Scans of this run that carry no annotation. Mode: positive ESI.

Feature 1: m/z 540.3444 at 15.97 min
[105.0726,100]
[89.0622,54]
[133.0890,39]
[121.0678,17]
[303.1872,14]
[177.1162,14]
[147.0838,13]
[87.0466,11]
[225.1324,11]
[271.1599,9]
[106.0760,8]
[165.0948,8]
[315.1869,5]
[149.0995,5]

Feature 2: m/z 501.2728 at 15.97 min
[105.0726,100]
[89.0622,54]
[133.0890,35]
[121.0678,14]
[177.1162,12]
[87.0466,11]
[147.0838,10]
[303.1870,9]
[225.1324,9]
[106.0760,8]
[271.1598,7]
[165.0948,6]
[149.0995,4]

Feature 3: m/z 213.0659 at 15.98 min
[105.0725,100]
[95.0881,50]
[57.0719,42]
[167.0227,39]
[81.0722,37]
[109.1039,35]
[83.0879,34]
[69.0721,33]
[97.1037,31]
[151.0275,29]
[71.0877,28]
[185.0337,28]
[183.1057,28]
[169.0385,27]
[123.1197,22]
[133.0889,20]
[89.0622,18]
[111.1196,17]

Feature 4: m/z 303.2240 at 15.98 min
[105.0725,100]
[235.1230,71]
[167.0227,65]
[169.0384,54]
[185.0337,53]
[151.0275,51]
[299.1915,37]
[89.0622,34]
[153.0431,33]
[133.0889,32]
[237.1386,27]
[95.0881,24]
[81.0722,23]
[91.0567,18]
[57.0719,16]
[109.1039,16]
[135.0321,16]
[177.1161,16]

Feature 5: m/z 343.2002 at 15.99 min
[105.0724,100]
[167.0225,66]
[185.0334,59]
[169.0381,49]
[235.1226,45]
[151.0272,43]
[299.1912,40]
[89.0620,39]
[133.0887,34]
[153.0429,30]
[317.2021,29]
[91.0566,24]
[332.3372,21]
[237.1382,18]
[177.1158,16]
[303.2225,16]
[217.1117,15]
[233.1069,13]

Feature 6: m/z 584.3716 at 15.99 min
[105.0725,100]
[89.0622,58]
[133.0889,39]
[147.0837,16]
[121.0677,15]
[177.1161,13]
[225.1323,12]
[87.0465,12]
[106.0759,9]
[149.0994,6]
[131.0885,4]

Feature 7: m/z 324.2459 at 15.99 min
[105.0723,100]
[167.0224,49]
[185.0334,41]
[299.1911,39]
[89.0620,37]
[235.1226,37]
[169.0381,35]
[133.0887,34]
[151.0272,32]
[317.2020,21]
[91.0566,21]
[303.2224,20]
[153.0429,20]
[95.0879,19]
[81.0721,19]
[237.1382,17]
[177.1158,15]
[217.1117,13]

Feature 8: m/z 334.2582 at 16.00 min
[105.0724,100]
[167.0225,43]
[89.0621,40]
[185.0335,40]
[133.0888,34]
[169.0382,34]
[151.0273,29]
[235.1227,26]
[153.0429,20]
[91.0566,18]
[237.1383,18]
[299.1913,18]
[332.3373,17]
[303.2226,17]
[177.1158,17]
[317.2022,15]
[95.0183,11]
[225.1319,10]

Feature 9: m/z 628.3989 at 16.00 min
[105.0725,100]
[89.0621,61]
[133.0889,39]
[147.0836,19]
[121.0676,15]
[225.1321,14]
[87.0465,13]
[177.1160,13]
[106.0758,9]
[149.0993,6]
[131.0885,5]
[73.0306,4]

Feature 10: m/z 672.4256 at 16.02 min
[105.0726,100]
[89.0622,70]
[133.0890,43]
[147.0838,23]
[225.1324,17]
[87.0466,15]
[121.0678,15]
[177.1162,14]
[106.0759,8]
[149.0995,7]
[131.0886,6]
[131.0734,4]
[73.0307,4]

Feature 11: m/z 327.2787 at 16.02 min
[105.0724,100]
[167.0225,54]
[185.0334,52]
[169.0382,44]
[237.1383,40]
[89.0621,35]
[151.0273,35]
[235.1227,33]
[133.0888,31]
[303.2226,28]
[91.0566,28]
[153.0429,26]
[321.2334,26]
[317.2021,20]
[95.0183,19]
[95.0879,18]
[81.0721,16]
[299.1912,16]

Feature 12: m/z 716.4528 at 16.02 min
[105.0727,100]
[89.0623,73]
[133.0891,45]
[147.0839,20]
[225.1325,19]
[87.0466,18]
[177.1163,15]
[121.0678,14]
[106.0760,8]
[149.0996,8]
[131.0887,7]
[131.0735,5]
[73.0308,4]

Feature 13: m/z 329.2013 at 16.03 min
[105.0725,100]
[185.0336,53]
[167.0226,52]
[169.0383,46]
[237.1385,43]
[151.0274,36]
[89.0621,36]
[133.0889,30]
[153.0430,29]
[321.2336,29]
[235.1229,28]
[91.0567,25]
[303.2228,24]
[95.0184,19]
[95.0880,16]
[317.2025,16]
[81.0722,15]
[57.0719,15]

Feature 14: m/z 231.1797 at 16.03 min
[105.0725,100]
[95.0881,51]
[57.0719,48]
[83.0879,45]
[69.0721,44]
[81.0722,41]
[109.1039,38]
[71.0877,33]
[97.1037,31]
[167.0227,26]
[89.0622,24]
[227.2053,22]
[106.0889,21]
[123.1197,21]
[133.0889,20]
[231.1792,20]
[85.1036,20]
[185.0337,19]

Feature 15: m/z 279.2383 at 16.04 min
[105.0724,100]
[237.1384,35]
[167.0226,35]
[89.0621,29]
[133.0888,28]
[185.0336,27]
[235.1229,27]
[95.0880,26]
[169.0383,24]
[57.0719,23]
[151.0274,23]
[81.0722,21]
[69.0720,20]
[83.0878,19]
[109.1038,17]
[106.0888,17]
[219.1276,16]
[95.0184,16]

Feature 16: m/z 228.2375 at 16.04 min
[105.0725,100]
[57.0718,34]
[95.0880,33]
[83.0878,30]
[109.1038,26]
[69.0720,26]
[81.0722,26]
[71.0877,21]
[106.0888,21]
[97.1037,21]
[89.0621,20]
[133.0888,20]
[167.0226,17]
[219.1276,16]
[123.1196,14]
[85.1035,13]
[185.0336,13]
[121.1040,13]

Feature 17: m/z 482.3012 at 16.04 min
[105.0725,100]
[89.0621,39]
[133.0889,29]
[177.1160,11]
[87.0465,9]
[106.0758,9]
[121.0676,8]
[225.1321,7]

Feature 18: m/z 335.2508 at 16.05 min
[105.0725,100]
[133.0889,30]
[89.0622,30]
[167.0228,15]
[185.0337,14]
[237.1387,14]
[177.1161,14]
[169.0384,12]
[151.0275,11]
[321.2339,10]
[106.0759,9]
[332.3378,8]
[153.0431,8]
[87.0465,7]
[261.1541,7]
[91.0567,7]
[235.1231,7]
[221.1431,6]

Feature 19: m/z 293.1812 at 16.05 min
[105.0723,100]
[133.0886,24]
[89.0620,23]
[235.1737,11]
[177.1157,10]
[167.0224,10]
[277.1848,10]
[106.0756,8]
[57.0718,8]
[185.0333,8]
[237.1380,7]
[151.0271,7]
[235.1225,7]
[169.0380,6]
[243.1401,6]
[276.1770,6]
[87.0463,6]
[261.1534,6]

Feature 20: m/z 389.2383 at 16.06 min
[105.0723,100]
[89.0620,31]
[133.0887,26]
[177.1157,9]
[106.0756,9]
[87.0464,8]
[121.0675,5]
[167.0224,4]

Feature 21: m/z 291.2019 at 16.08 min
[105.0725,100]
[237.1385,32]
[167.0227,29]
[249.1900,29]
[57.0719,24]
[185.0336,24]
[89.0621,23]
[169.0383,22]
[95.0880,22]
[151.0274,21]
[81.0722,19]
[133.0889,18]
[235.1230,17]
[109.1038,16]
[83.0879,16]
[95.0184,14]
[71.0877,14]
[69.0721,14]

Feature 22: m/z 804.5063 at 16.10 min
[105.0727,100]
[89.0623,76]
[133.0892,50]
[87.0466,29]
[225.1326,20]
[177.1164,15]
[121.0679,13]
[86.0990,11]
[69.0471,9]
[57.0720,8]
[106.0761,8]
[131.0887,8]
[70.0675,7]
[373.2247,7]
[131.0735,7]
[72.0832,7]
[73.0308,7]
[64.9797,6]

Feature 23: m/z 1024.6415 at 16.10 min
[105.0728,100]
[89.0624,65]
[133.0892,39]
[87.0467,27]
[225.1328,22]
[121.0680,13]
[177.1165,12]
[371.1711,12]
[315.1983,10]
[104.9952,9]
[186.9999,9]
[73.0308,9]
[131.0888,8]
[269.0048,8]
[106.0762,8]
[147.0841,8]
[86.0990,7]
[373.2249,6]

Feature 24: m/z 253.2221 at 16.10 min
[225.2259,100]
[95.0880,78]
[57.0718,69]
[81.0722,63]
[237.1385,63]
[83.0878,56]
[109.1038,54]
[71.0877,54]
[69.0720,49]
[105.0724,48]
[71.0513,40]
[167.0226,40]
[97.1036,38]
[85.1035,36]
[235.1228,36]
[185.0336,31]
[219.1276,30]
[67.0563,30]

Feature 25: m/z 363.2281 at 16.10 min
[185.0338,100]
[237.1388,99]
[167.0228,94]
[169.0385,84]
[105.0726,79]
[321.2341,78]
[91.0568,73]
[151.0276,61]
[95.0185,54]
[153.0432,53]
[332.3380,52]
[57.0719,46]
[89.0622,45]
[303.2232,40]
[73.0307,36]
[229.0065,35]
[71.0878,34]
[227.2055,34]

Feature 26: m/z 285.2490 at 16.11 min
[237.1385,100]
[167.0226,86]
[57.0719,76]
[95.0880,74]
[185.0336,69]
[169.0383,60]
[225.2260,59]
[81.0722,59]
[71.0877,59]
[151.0274,58]
[235.1229,53]
[109.1038,50]
[105.0725,50]
[83.0879,48]
[69.0721,46]
[219.1277,43]
[95.0184,43]
[153.0430,36]

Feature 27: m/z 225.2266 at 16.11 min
[95.0880,100]
[225.2260,97]
[57.0719,93]
[83.0878,79]
[81.0722,77]
[109.1038,76]
[71.0877,74]
[69.0720,71]
[97.1037,61]
[85.1035,54]
[123.1196,46]
[73.0306,41]
[167.0226,39]
[219.1277,38]
[105.0725,36]
[111.1195,35]
[121.1040,34]
[71.0513,34]

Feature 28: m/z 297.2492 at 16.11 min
[237.1386,100]
[167.0227,72]
[57.0719,71]
[185.0337,71]
[169.0384,66]
[95.0880,59]
[71.0877,55]
[81.0722,53]
[151.0274,50]
[153.0431,42]
[69.0721,42]
[95.0184,42]
[83.0879,40]
[109.1038,40]
[235.1229,38]
[91.0567,37]
[105.0725,35]
[85.1036,33]

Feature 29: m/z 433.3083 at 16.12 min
[105.0727,100]
[227.2058,95]
[89.0623,91]
[133.0892,69]
[379.3224,47]
[229.0068,43]
[57.0720,39]
[69.0471,29]
[71.0879,24]
[87.0466,24]
[177.1164,22]
[85.1037,18]
[312.2967,17]
[228.2093,15]
[213.0116,14]
[171.0181,14]
[214.9909,14]
[95.0882,13]

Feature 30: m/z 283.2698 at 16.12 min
[237.1385,100]
[167.0226,65]
[185.0336,54]
[57.0719,50]
[169.0383,50]
[95.0880,48]
[151.0274,43]
[235.1229,42]
[71.0877,40]
[81.0722,40]
[95.0184,35]
[109.1038,34]
[83.0878,33]
[69.0720,33]
[219.1277,32]
[153.0430,27]
[85.1035,27]
[97.1037,26]

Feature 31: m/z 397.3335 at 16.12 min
[227.2057,100]
[89.0623,99]
[105.0727,88]
[229.0067,87]
[57.0720,77]
[133.0891,72]
[71.0879,57]
[93.0393,55]
[73.0307,51]
[379.3222,44]
[85.1037,38]
[105.0033,37]
[69.0470,30]
[87.0466,29]
[109.0344,28]
[213.0114,26]
[177.1163,25]
[95.0882,24]

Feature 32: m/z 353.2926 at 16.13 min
[185.0338,100]
[237.1387,93]
[167.0228,91]
[169.0385,86]
[321.2342,63]
[151.0275,57]
[153.0432,49]
[95.0185,45]
[91.0568,44]
[303.2231,36]
[332.3380,36]
[57.0719,29]
[89.0622,27]
[235.1231,27]
[77.0076,25]
[227.2055,25]
[229.0064,23]
[133.0890,22]

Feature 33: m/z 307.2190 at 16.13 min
[237.1386,100]
[185.0336,69]
[167.0227,63]
[169.0384,60]
[303.2229,54]
[57.0719,40]
[151.0275,40]
[95.0184,35]
[153.0431,34]
[235.1230,33]
[95.0880,32]
[71.0877,29]
[91.0567,29]
[81.0722,28]
[89.0622,24]
[109.1038,23]
[219.1277,23]
[69.0721,22]

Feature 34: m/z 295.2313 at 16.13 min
[237.1386,100]
[167.0227,69]
[185.0337,67]
[169.0384,60]
[57.0719,54]
[151.0275,47]
[95.0881,47]
[81.0722,39]
[95.0184,39]
[71.0878,39]
[153.0431,36]
[69.0721,34]
[235.1230,33]
[109.1039,32]
[83.0879,31]
[89.0622,30]
[77.0076,26]
[91.0567,26]

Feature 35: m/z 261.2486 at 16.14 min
[237.1386,100]
[57.0719,81]
[95.0880,70]
[71.0877,62]
[167.0227,61]
[69.0721,56]
[81.0722,54]
[83.0879,54]
[109.1039,51]
[185.0336,49]
[89.0621,48]
[95.0184,46]
[169.0384,45]
[97.1037,44]
[235.1229,41]
[85.1035,41]
[151.0274,40]
[219.1277,36]

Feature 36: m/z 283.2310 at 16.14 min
[237.1385,100]
[167.0226,68]
[185.0336,59]
[57.0719,56]
[169.0383,49]
[95.0880,47]
[151.0274,44]
[71.0877,42]
[235.1229,40]
[81.0722,39]
[95.0184,37]
[219.1277,35]
[69.0720,35]
[89.0621,35]
[83.0879,33]
[109.1038,33]
[153.0430,29]
[97.1037,28]

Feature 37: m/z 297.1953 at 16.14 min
[237.1385,100]
[167.0226,72]
[185.0336,69]
[169.0383,67]
[57.0719,61]
[151.0274,49]
[95.0880,48]
[71.0877,46]
[89.0621,43]
[95.0184,41]
[81.0722,41]
[62.0621,40]
[153.0431,37]
[69.0721,36]
[235.1229,35]
[109.1038,33]
[83.0879,32]
[91.0567,32]

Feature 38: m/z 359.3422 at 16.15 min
[237.1389,100]
[185.0338,98]
[167.0229,89]
[169.0385,84]
[321.2342,81]
[332.3381,70]
[91.0568,61]
[95.0185,59]
[151.0276,57]
[89.0622,51]
[153.0432,48]
[303.2232,40]
[57.0720,39]
[133.0890,34]
[77.0077,34]
[71.0878,32]
[229.0065,31]
[235.1232,28]

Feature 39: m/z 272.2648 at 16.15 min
[237.1387,100]
[57.0719,90]
[95.0881,78]
[167.0228,75]
[89.0622,73]
[71.0878,69]
[69.0721,65]
[81.0723,61]
[185.0338,59]
[83.0879,58]
[62.0622,55]
[151.0275,54]
[169.0385,54]
[109.1039,53]
[97.1038,46]
[95.0185,44]
[85.1036,43]
[235.1230,43]

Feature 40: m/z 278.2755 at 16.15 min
[237.1387,100]
[57.0719,75]
[167.0228,71]
[89.0622,61]
[95.0881,60]
[185.0337,58]
[169.0384,56]
[71.0878,55]
[62.0621,54]
[69.0721,53]
[81.0722,48]
[151.0275,48]
[83.0879,47]
[109.1039,41]
[235.1230,39]
[97.1037,38]
[85.1036,38]
[95.0185,37]

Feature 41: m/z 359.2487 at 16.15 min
[321.2349,100]
[237.1393,86]
[167.0231,60]
[151.0278,56]
[332.3388,51]
[169.0388,49]
[185.0341,45]
[91.0569,35]
[89.0624,35]
[153.0435,34]
[303.2237,25]
[77.0078,24]
[57.0720,23]
[133.0892,23]
[229.0068,22]
[95.0187,21]
[322.2371,20]
[135.0325,17]

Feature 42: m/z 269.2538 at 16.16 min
[237.1385,100]
[89.0621,85]
[57.0719,74]
[167.0226,65]
[71.0877,61]
[95.0880,61]
[83.0878,54]
[69.0720,53]
[185.0336,50]
[81.0722,47]
[169.0383,46]
[109.1038,45]
[151.0274,43]
[85.1035,41]
[97.1037,39]
[235.1229,38]
[219.1277,36]
[95.0184,34]

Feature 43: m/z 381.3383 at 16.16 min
[237.1389,100]
[185.0339,98]
[167.0229,84]
[169.0385,81]
[321.2344,78]
[91.0568,70]
[89.0622,70]
[332.3382,52]
[151.0276,52]
[153.0432,48]
[95.0185,47]
[57.0720,40]
[229.0065,40]
[133.0890,39]
[303.2232,35]
[105.0726,35]
[93.0392,34]
[71.0878,33]

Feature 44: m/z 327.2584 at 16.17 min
[237.1386,100]
[185.0336,90]
[89.0621,89]
[167.0227,85]
[321.2338,79]
[169.0383,78]
[303.2230,55]
[57.0719,55]
[151.0274,54]
[71.0877,48]
[153.0431,45]
[95.0184,44]
[133.0889,37]
[91.0567,37]
[95.0880,34]
[235.1229,31]
[85.1035,31]
[327.2572,29]

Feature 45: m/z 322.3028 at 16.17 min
[89.0623,100]
[57.0720,64]
[167.0229,56]
[71.0878,54]
[185.0338,49]
[169.0386,47]
[237.1387,45]
[95.0185,43]
[151.0276,39]
[85.1037,34]
[95.0882,33]
[133.0891,31]
[91.0569,30]
[153.0433,30]
[69.0721,29]
[81.0723,28]
[77.0077,27]
[83.0880,25]

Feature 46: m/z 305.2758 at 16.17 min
[89.0621,100]
[237.1386,95]
[185.0336,70]
[167.0227,67]
[169.0383,64]
[57.0719,59]
[303.2229,56]
[71.0877,54]
[151.0274,44]
[133.0889,41]
[95.0880,39]
[95.0184,38]
[85.1036,37]
[153.0430,36]
[69.0721,33]
[81.0722,31]
[91.0567,30]
[83.0879,30]

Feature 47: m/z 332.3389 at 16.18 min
[89.0622,100]
[237.1387,84]
[185.0337,74]
[167.0227,72]
[169.0384,63]
[57.0719,54]
[321.2332,53]
[71.0878,51]
[133.0889,47]
[151.0275,47]
[332.3378,40]
[153.0431,39]
[303.2229,35]
[91.0567,32]
[95.0184,32]
[85.1036,31]
[95.0881,26]
[69.0721,26]

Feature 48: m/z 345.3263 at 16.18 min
[89.0621,100]
[237.1386,92]
[185.0336,91]
[167.0227,84]
[169.0383,76]
[321.2329,59]
[151.0274,53]
[57.0719,51]
[71.0877,50]
[133.0889,48]
[153.0431,47]
[303.2229,45]
[91.0567,41]
[332.3378,41]
[95.0184,37]
[85.1035,30]
[235.1229,27]
[69.0721,25]

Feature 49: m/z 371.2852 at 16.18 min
[89.0622,100]
[185.0338,65]
[237.1387,65]
[167.0228,60]
[169.0385,53]
[133.0890,50]
[321.2330,44]
[57.0719,43]
[71.0878,40]
[95.0185,35]
[151.0275,35]
[91.0568,34]
[153.0432,32]
[332.3380,32]
[371.2843,29]
[85.1036,26]
[229.0064,25]
[303.2231,24]

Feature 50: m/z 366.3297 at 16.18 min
[89.0622,100]
[237.1388,59]
[185.0338,58]
[167.0228,54]
[133.0890,52]
[169.0385,49]
[71.0878,48]
[57.0719,46]
[91.0568,43]
[332.3380,39]
[95.0185,36]
[321.2325,35]
[151.0276,32]
[153.0432,30]
[85.1036,28]
[303.2232,24]
[77.0077,20]
[105.0726,19]

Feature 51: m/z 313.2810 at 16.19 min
[89.0621,100]
[237.1386,73]
[71.0877,66]
[57.0719,62]
[167.0227,59]
[185.0336,59]
[169.0383,53]
[133.0889,49]
[83.0879,48]
[95.0880,46]
[97.1037,45]
[303.2228,45]
[69.0720,43]
[81.0722,39]
[151.0274,39]
[85.1035,38]
[109.1038,32]
[95.0184,31]

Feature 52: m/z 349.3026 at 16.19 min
[89.0622,100]
[185.0338,66]
[237.1388,64]
[167.0228,62]
[169.0385,56]
[71.0878,55]
[133.0890,54]
[57.0719,52]
[321.2324,41]
[151.0275,40]
[153.0432,34]
[85.1036,32]
[95.0185,30]
[69.0721,30]
[83.0879,29]
[97.1038,28]
[95.0881,27]
[303.2231,27]

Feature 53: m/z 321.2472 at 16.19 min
[89.0622,100]
[237.1389,84]
[71.0878,63]
[57.0719,59]
[133.0890,58]
[185.0338,57]
[167.0228,55]
[169.0385,50]
[95.0881,43]
[69.0721,43]
[85.1036,42]
[83.0880,41]
[97.1038,41]
[151.0276,39]
[81.0723,36]
[95.0185,30]
[153.0432,30]
[303.2232,30]

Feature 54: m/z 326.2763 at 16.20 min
[89.0621,100]
[237.1385,75]
[185.0336,67]
[167.0226,66]
[71.0877,64]
[133.0889,60]
[169.0383,58]
[57.0719,57]
[95.0880,47]
[321.2338,46]
[83.0879,46]
[303.2228,44]
[69.0721,43]
[97.1037,42]
[85.1035,41]
[151.0274,41]
[81.0722,40]
[95.0184,34]

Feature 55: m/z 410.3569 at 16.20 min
[89.0623,100]
[133.0891,62]
[71.0879,35]
[57.0720,33]
[177.1163,21]
[85.1037,21]
[105.0727,19]
[229.0066,18]
[228.2374,14]
[87.0466,13]
[121.0678,11]
[93.0393,11]
[379.3222,11]
[165.0949,9]
[371.2849,9]
[321.2473,7]
[291.2382,7]
[73.0307,7]

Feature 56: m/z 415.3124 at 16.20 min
[89.0623,100]
[133.0891,64]
[71.0879,36]
[57.0720,34]
[177.1163,21]
[85.1037,21]
[415.3120,20]
[105.0726,18]
[229.0066,18]
[228.2374,15]
[87.0466,14]
[121.0678,12]
[379.3222,11]
[93.0393,9]
[165.0948,9]
[291.2382,7]
[73.0307,7]
[69.0470,6]

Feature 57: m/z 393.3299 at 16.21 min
[89.0623,100]
[133.0891,68]
[71.0878,38]
[57.0720,32]
[177.1163,23]
[85.1037,23]
[228.2373,21]
[105.0726,17]
[229.0066,16]
[87.0466,15]
[93.0393,15]
[121.0678,14]
[165.0948,11]
[379.3220,9]
[109.0344,8]
[291.2381,7]
[221.1434,7]
[69.0470,7]

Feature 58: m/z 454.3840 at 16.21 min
[89.0623,100]
[133.0891,62]
[71.0879,33]
[57.0720,28]
[177.1163,21]
[85.1037,20]
[105.0727,18]
[87.0466,16]
[228.2374,15]
[121.0678,12]
[415.3120,9]
[165.0949,9]
[291.2383,8]
[379.3222,8]
[229.0066,7]
[73.0307,7]
[131.0734,6]
[221.1434,5]

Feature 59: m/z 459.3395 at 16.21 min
[89.0623,100]
[133.0891,65]
[71.0879,32]
[57.0720,27]
[177.1163,23]
[85.1037,20]
[105.0727,19]
[87.0466,18]
[228.2373,14]
[121.0678,13]
[379.3221,9]
[459.3392,9]
[165.0949,9]
[291.2382,9]
[415.3119,8]
[229.0066,7]
[131.0734,7]
[73.0308,7]

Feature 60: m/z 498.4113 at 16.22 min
[89.0623,100]
[133.0892,59]
[71.0879,31]
[57.0720,25]
[105.0727,19]
[177.1164,19]
[87.0467,19]
[85.1037,18]
[121.0679,12]
[228.2375,9]
[291.2384,7]
[73.0308,7]
[165.0950,7]
[229.0067,7]
[73.0672,6]
[131.0735,6]
[247.2113,5]
[221.1434,5]

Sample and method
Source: Buttiauxella noackiae
Instrument: Q Exactive
Preparation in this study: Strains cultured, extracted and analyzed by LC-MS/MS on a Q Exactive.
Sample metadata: strain: NSW 11
Data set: Tiny Earth JGI strains Batch 1
MassIVE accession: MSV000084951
